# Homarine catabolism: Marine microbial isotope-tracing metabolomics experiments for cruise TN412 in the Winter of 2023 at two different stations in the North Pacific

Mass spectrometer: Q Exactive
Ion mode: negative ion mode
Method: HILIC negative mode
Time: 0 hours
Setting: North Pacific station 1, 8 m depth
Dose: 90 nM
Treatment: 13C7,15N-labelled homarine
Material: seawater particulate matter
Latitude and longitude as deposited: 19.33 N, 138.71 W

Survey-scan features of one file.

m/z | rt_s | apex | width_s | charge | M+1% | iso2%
107.035 | 1233 | 5.6e4 | 9 | - | - | -
143.071 | 1234 | 2.6e4 | 31 | - | - | -
212.876 | 1235 | 3.3e4 | 29 | - | - | -
173.977 | 1235 | 2.9e4 | 12 | - | - | -
194.952 | 1237 | 3.0e4 | 27 | - | - | -
103.998 | 1237 | 2.7e4 | 9 | - | - | -
61.017 | 1238 | 2.1e5 | 6 | - | - | -
100.985 | 1239 | 1.7e5 | 36 | - | - | -
134.894 | 1239 | 1.2e5 | 4 | - | - | -
80.011 | 1239 | 3.9e4 | 12 | - | - | -
166.957 | 1239 | 2.9e4 | 4 | - | - | -
122.035 | 1239 | 2.3e4 | 7 | - | - | -
215.009 | 1239 | 1.9e4 | 7 | - | - | -
149.962 | 1239 | 1.9e4 | 7 | - | - | -
121.029 | 1241 | 1.5e5 | 27 | - | - | -
61.027 | 1242 | 7.0e4 | 57 | - | - | -
141.001 | 1243 | 8.5e4 | 77 | - | - | -
136.948 | 1243 | 2.7e4 | 7 | - | - | -
136.939 | 1244 | 4.0e4 | 16 | - | - | -
142.962 | 1245 | 3.3e4 | 11 | - | - | -
82.029 | 1245 | 2.8e4 | 11 | - | - | -
118.926 | 1245 | 2.5e4 | 11 | - | - | -
123.980 | 1246 | 2.1e4 | 18 | - | - | -
117.018 | 1247 | 3.9e4 | 19 | - | - | -
71.013 | 1247 | 2.3e4 | 8 | - | - | -
123.934 | 1249 | 2.6e4 | 19 | - | - | -
61.002 | 1249 | 8.3e4 | 6 | - | - | -
146.024 | 1249 | 4.3e4 | 35 | - | - | -
199.170 | 1249 | 3.4e4 | 18 | - | - | -
174.940 | 1249 | 2.7e4 | 5 | - | - | -
283.629 | 1250 | 3.4e4 | 29 | - | - | -
304.921 | 1250 | 2.1e4 | 8 | - | - | -
284.268 | 1251 | 2.4e4 | 5 | - | - | -
100.985 | 1252 | 2.1e5 | 5 | - | - | -
80.916 | 1252 | 1.3e5 | 4 | - | - | -
162.959 | 1252 | 1.2e5 | 6 | - | - | -
98.966 | 1252 | 6.2e4 | 5 | - | - | -
136.939 | 1252 | 6.2e4 | 7 | - | - | -
99.925 | 1252 | 5.2e4 | 14 | - | - | -
80.011 | 1252 | 4.7e4 | 7 | - | - | -
212.018 | 1252 | 4.4e4 | 61 | - | - | -
90.009 | 1252 | 2.6e4 | 4 | - | - | -
107.035 | 1253 | 8.5e4 | 7 | - | - | -
132.056 | 1253 | 6.3e4 | 16 | - | - | -
148.051 | 1253 | 3.5e4 | 23 | - | - | -
121.051 | 1253 | 3.2e4 | 7 | - | - | -
192.963 | 1255 | 3.2e4 | 46 | - | - | -
214.082 | 1256 | 1.4e5 | 26 | - | - | -
157.011 | 1260 | 3.6e4 | 18 | - | - | -
82.029 | 1260 | 3.1e4 | 6 | - | - | -
81.045 | 1260 | 2.5e4 | 10 | - | - | -
136.948 | 1260 | 2.3e4 | 18 | - | - | -
61.027 | 1261 | 6.5e4 | 13 | - | - | -
250.948 | 1261 | 3.7e4 | 27 | - | - | -
337.906 | 1261 | 3.2e4 | 11 | - | - | -
134.985 | 1262 | 3.8e4 | 8 | - | - | -
95.024 | 1262 | 3.2e4 | 12 | - | - | -
136.051 | 1262 | 2.9e4 | 5 | - | - | -
212.950 | 1262 | 2.3e4 | 8 | - | - | -
61.005 | 1263 | 6.2e4 | 12 | - | - | -
145.051 | 1263 | 4.1e4 | 10 | - | - | -
95.979 | 1266 | 2.6e4 | 23 | - | - | -
173.977 | 1266 | 4.2e4 | 42 | - | - | -
169.098 | 1266 | 3.8e4 | 63 | - | - | -
212.876 | 1266 | 2.6e4 | 6 | - | - | -
143.071 | 1267 | 2.5e4 | 16 | - | - | -
212.018 | 1268 | 4.6e4 | 39 | - | - | -
283.629 | 1268 | 3.4e4 | 8 | - | - | -
284.268 | 1268 | 2.1e4 | 7 | - | - | -
137.940 | 1269 | 2.3e5 | 68 | - | - | -
61.009 | 1269 | 4.0e4 | 31 | - | - | -
99.925 | 1269 | 3.0e4 | 17 | - | - | -
61.027 | 1270 | 7.4e4 | 25 | - | - | -
71.013 | 1270 | 3.1e4 | 9 | - | - | -
134.960 | 1270 | 2.8e4 | 27 | - | - | -
117.018 | 1270 | 2.6e4 | 11 | - | - | -
78.918 | 1271 | 3.1e4 | 8 | - | - | -
182.955 | 1271 | 2.4e4 | 9 | - | - | -
272.924 | 1272 | 2.9e4 | 9 | - | - | -
92.024 | 1273 | 3.3e4 | 6 | - | - | -
111.936 | 1273 | 3.0e4 | 9 | - | - | -
98.966 | 1273 | 1.9e4 | 6 | - | - | -
107.035 | 1274 | 2.2e5 | 11 | - | - | -
148.051 | 1274 | 1.0e5 | 8 | - | - | -
134.035 | 1274 | 7.9e4 | 7 | - | - | -
65.997 | 1274 | 4.9e4 | 16 | - | - | -
256.236 | 1274 | 3.5e4 | 35 | - | - | -
125.035 | 1274 | 3.4e4 | 8 | - | - | -
175.062 | 1274 | 3.1e4 | 5 | - | - | -
87.019 | 1274 | 2.8e4 | 10 | - | - | -
165.040 | 1274 | 2.6e4 | 10 | - | - | -
96.008 | 1276 | 3.0e4 | 7 | - | - | -
226.881 | 1276 | 2.9e4 | 20 | - | - | -
215.010 | 1276 | 2.5e4 | 13 | - | - | -
192.963 | 1277 | 3.4e4 | 21 | - | - | -
156.939 | 1277 | 2.7e4 | 19 | - | - | -
66.009 | 1278 | 7.5e4 | 8 | - | - | -
61.005 | 1278 | 6.8e4 | 9 | - | - | -
108.019 | 1278 | 5.4e4 | 15 | - | - | -
138.066 | 1278 | 4.9e4 | 8 | - | - | -
93.008 | 1278 | 4.6e4 | 41 | - | - | -
162.067 | 1278 | 4.2e4 | 7 | - | - | -
140.046 | 1278 | 4.2e4 | 5 | - | - | -
159.067 | 1278 | 3.7e4 | 17 | - | - | -
186.078 | 1278 | 2.9e4 | 8 | - | - | -
214.081 | 1279 | 1.1e5 | 10 | - | - | -
134.985 | 1279 | 2.9e4 | 32 | - | - | -
186.933 | 1280 | 6.0e4 | 101 | - | - | -
139.937 | 1281 | 3.7e4 | 44 | - | - | -
214.080 | 1282 | 1.3e5 | 205 | - | - | -
98.024 | 1283 | 9.2e4 | 26 | - | - | -
90.009 | 1283 | 4.1e4 | 7 | - | - | -
212.876 | 1284 | 3.5e4 | 23 | - | - | -
143.071 | 1284 | 2.5e4 | 15 | - | - | -
118.926 | 1285 | 2.8e4 | 11 | - | - | -
150.959 | 1286 | 4.0e4 | 18 | - | - | -
61.017 | 1288 | 1.4e5 | 15 | - | - | -
137.940 | 1289 | 2.3e5 | 104 | - | - | -
71.013 | 1289 | 3.9e4 | 54 | - | - | -
111.019 | 1289 | 3.4e4 | 36 | - | - | -
283.630 | 1290 | 3.4e4 | 17 | - | - | -
117.018 | 1290 | 2.6e4 | 24 | - | - | -
94.029 | 1292 | 2.6e4 | 20 | - | - | -
162.959 | 1293 | 6.7e4 | 37 | - | - | -
61.027 | 1293 | 6.3e4 | 8 | - | - | -
80.916 | 1293 | 4.9e4 | 14 | - | - | -
166.957 | 1293 | 3.5e4 | 42 | - | - | -
228.070 | 1293 | 2.4e4 | 9 | - | - | -
188.939 | 1294 | 3.0e4 | 4 | - | - | -
152.046 | 1295 | 3.2e4 | 6 | - | - | -
147.067 | 1295 | 2.5e4 | 10 | - | - | -
165.019 | 1295 | 2.2e4 | 9 | - | - | -
122.035 | 1296 | 9.6e4 | 7 | - | - | -
99.925 | 1296 | 2.4e4 | 5 | - | - | -
114.019 | 1298 | 4.4e4 | 8 | - | - | -
175.062 | 1298 | 3.6e4 | 8 | - | - | -
156.939 | 1298 | 2.8e4 | 22 | - | - | -
226.880 | 1298 | 2.5e4 | 8 | - | - | -
256.236 | 1300 | 2.4e4 | 10 | - | - | -
194.952 | 1300 | 3.3e4 | 8 | - | - | -
98.966 | 1300 | 2.8e4 | 8 | - | - | -
136.939 | 1300 | 2.7e4 | 9 | - | - | -
120.971 | 1301 | 9.7e4 | 160 | - | - | -
113.060 | 1301 | 2.2e4 | 9 | - | - | -
143.071 | 1302 | 3.5e4 | 13 | - | - | -
250.948 | 1302 | 2.7e4 | 17 | - | - | -
114.985 | 1302 | 2.0e4 | 9 | - | - | -
61.027 | 1303 | 6.1e4 | 16 | - | - | -
186.078 | 1303 | 2.9e4 | 10 | - | - | -
132.056 | 1304 | 1.8e5 | 19 | - | - | -
145.051 | 1304 | 1.1e5 | 9 | - | - | -
150.067 | 1304 | 7.2e4 | 13 | - | - | -
110.035 | 1304 | 7.0e4 | 18 | - | - | -
108.019 | 1304 | 5.1e4 | 16 | - | - | -
147.067 | 1304 | 4.7e4 | 6 | - | - | -
159.067 | 1304 | 4.5e4 | 15 | - | - | -
171.067 | 1304 | 4.1e4 | 38 | - | - | -
138.066 | 1304 | 3.7e4 | 8 | - | - | -
113.035 | 1304 | 2.4e4 | 8 | - | - | -
135.035 | 1305 | 2.0e4 | 10 | - | - | -
157.051 | 1306 | 5.2e4 | 24 | - | - | -
125.035 | 1306 | 4.1e4 | 7 | - | - | -
212.017 | 1307 | 4.9e4 | 37 | - | - | -
146.024 | 1307 | 4.7e4 | 42 | - | - | -
92.049 | 1308 | 1.3e5 | 162 | - | - | -
120.056 | 1308 | 9.8e4 | 19 | - | - | -
105.045 | 1308 | 8.2e4 | 9 | - | - | -
107.024 | 1308 | 6.4e4 | 22 | - | - | -
175.062 | 1308 | 4.9e4 | 10 | - | - | -
124.051 | 1308 | 4.1e4 | 16 | - | - | -
162.067 | 1308 | 3.8e4 | 16 | - | - | -
119.024 | 1308 | 3.2e4 | 10 | - | - | -
117.018 | 1308 | 3.1e4 | 15 | - | - | -
68.013 | 1309 | 1.5e5 | 6 | - | - | -
92.024 | 1309 | 1.1e5 | 28 | - | - | -
136.051 | 1309 | 8.5e4 | 24 | - | - | -
122.035 | 1309 | 7.9e4 | 11 | - | - | -
82.040 | 1309 | 5.9e4 | 6 | - | - | -
107.043 | 1309 | 5.8e4 | 23 | - | - | -
137.035 | 1309 | 5.2e4 | 10 | - | - | -
97.040 | 1309 | 5.2e4 | 12 | - | - | -
211.278 | 1309 | 4.1e4 | 103 | - | - | -
121.040 | 1309 | 3.6e4 | 42 | - | - | -
96.008 | 1309 | 3.3e4 | 15 | - | - | -
86.024 | 1310 | 8.5e4 | 41 | - | - | -
65.997 | 1310 | 5.4e4 | 8 | - | - | -
142.962 | 1310 | 4.0e4 | 59 | - | - | -
165.040 | 1311 | 2.5e4 | 10 | - | - | -
61.017 | 1312 | 1.5e5 | 8 | - | - | -
194.906 | 1313 | 3.0e4 | 11 | - | - | -
114.019 | 1314 | 3.5e4 | 19 | - | - | -
150.959 | 1314 | 3.2e4 | 33 | - | - | -
237.124 | 1314 | 3.0e4 | 8 | - | - | -
136.948 | 1315 | 2.9e4 | 11 | - | - | -
117.091 | 1316 | 4.2e4 | 92 | - | - | -
94.029 | 1316 | 2.8e4 | 8 | - | - | -
212.132 | 1317 | 5.1e4 | 169 | - | - | -
184.938 | 1318 | 1.3e5 | 145 | - | - | -
111.936 | 1318 | 3.3e4 | 53 | - | - | -
226.880 | 1319 | 3.0e4 | 13 | - | - | -
